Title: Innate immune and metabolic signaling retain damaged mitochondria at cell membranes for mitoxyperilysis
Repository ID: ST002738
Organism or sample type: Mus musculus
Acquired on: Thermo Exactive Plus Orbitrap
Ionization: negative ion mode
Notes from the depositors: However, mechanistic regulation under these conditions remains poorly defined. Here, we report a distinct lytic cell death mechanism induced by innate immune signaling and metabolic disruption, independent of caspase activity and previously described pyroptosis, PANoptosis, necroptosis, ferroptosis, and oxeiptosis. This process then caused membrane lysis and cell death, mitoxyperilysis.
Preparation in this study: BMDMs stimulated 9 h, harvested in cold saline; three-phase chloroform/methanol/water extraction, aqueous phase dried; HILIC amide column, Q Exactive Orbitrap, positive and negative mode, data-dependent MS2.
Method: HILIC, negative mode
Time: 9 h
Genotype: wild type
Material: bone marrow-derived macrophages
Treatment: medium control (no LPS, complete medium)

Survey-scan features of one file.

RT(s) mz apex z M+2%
1326 627.7916 1.1e5 2 -
1328 766.7769 2.8e5 - -
1328 307.1509 1.2e5 1 -
1328 503.1645 5.6e4 - -
1331 626.2003 2.8e5 2 -
1331 676.7256 4.8e4 - -
1333 556.2366 1.7e5 - -
1333 316.9787 3.0e4 - -
1336 159.1139 7.8e5 1 -
1336 123.9021 4.4e5 - -
1336 134.8651 4.1e5 - -
1336 125.9003 1.9e5 - -
1336 136.8631 1.4e5 - -
1336 529.2731 7.3e4 2 -
1338 579.1629 3.5e5 2 -
1338 125.8992 1.3e5 - -
1338 613.3369 8.6e4 2 -
1338 127.8973 7.4e4 - -
1341 203.0569 8.9e4 - -
1341 185.0907 8.0e4 - -
1341 187.1200 6.2e4 - -
1341 241.0859 2.8e4 - -
1341 303.0872 2.7e4 - -
1341 267.0936 2.7e4 - -
1343 132.8679 6.9e5 - -
1343 227.1013 6.8e5 1 3
1343 341.1918 2.0e5 1 -
1343 146.0953 1.6e5 - -
1343 293.0629 1.6e5 1 -
1343 313.1856 1.5e5 1 -
1343 209.0810 1.1e5 - -
1343 321.0600 8.4e4 - -
1343 235.9789 7.0e4 - -
1343 233.0598 4.5e4 - -
1343 216.9283 4.5e4 - -
1343 173.1292 4.0e4 - -
1343 313.0891 3.6e4 - -
1343 391.0400 3.3e4 - -
1343 323.0555 3.2e4 - -
1343 205.0537 3.2e4 - -
1343 287.9939 2.9e4 - -
1343 213.0856 2.9e4 - -
1343 230.0756 2.7e4 - -
1343 297.2433 2.7e4 - -
1346 255.1073 4.4e5 1 -
1346 156.0779 4.2e5 1 -
1346 271.0809 1.2e5 - -
1346 369.1980 1.2e5 - -
1346 265.0567 1.1e5 - -
1346 347.2160 6.3e4 - -
1346 194.9464 5.2e4 - -
1346 383.1927 4.7e4 - -
1346 319.0639 4.5e4 - -
1346 318.0628 3.8e4 - -
1346 557.3048 3.1e4 - -
1346 521.3272 2.8e4 - -
1348 174.1014 1.4e5 - -
1348 231.0628 1.1e5 - -
1348 235.9735 6.5e4 - -
1348 319.0592 5.4e4 - -
1348 289.0449 4.8e4 - -
1348 118.0411 2.9e4 - -
1348 211.0781 2.8e4 - -
1348 195.0862 2.7e4 - -
1351 134.8661 1.3e5 - -
1351 287.0445 4.2e4 - -
1351 161.0931 3.2e4 - -
1351 445.1927 3.2e4 - -
1353 307.1509 4.8e5 1 -
1353 582.2517 6.1e4 - -
1358 106.0411 5.4e5 1 -
1365 421.1227 2.1e5 1 -
1365 405.1490 1.0e5 1 -
1365 443.1047 5.5e4 - -
1365 359.1226 5.4e4 - -
1365 132.0567 4.4e4 - -
1365 381.1047 3.1e4 - -
1368 231.9785 6.4e5 - -
1370 583.1761 4.6e4 - -
1370 567.2025 3.7e4 - -
1370 150.0672 3.4e4 - -
1375 123.0564 3.3e4 - -
1375 105.0458 3.2e4 - -
1375 120.0567 3.0e4 - -
1381 130.0411 4.6e4 - -
1383 136.0516 1.5e5 - -
1383 134.0360 1.1e5 - -
1383 148.0516 1.0e5 - -
1383 121.0407 9.1e4 - -
1383 152.0465 7.7e4 - -
1383 127.0513 6.7e4 - -
1383 164.0466 4.9e4 - -
1383 169.0618 3.4e4 - -
1383 94.0297 3.1e4 - -
1386 109.0407 5.2e5 - -
1386 91.0301 2.6e5 1 3
1386 65.0140 1.8e5 - -
1386 124.0516 6.1e4 - -
1386 212.9103 3.3e4 - -
1386 98.0359 2.8e4 - -
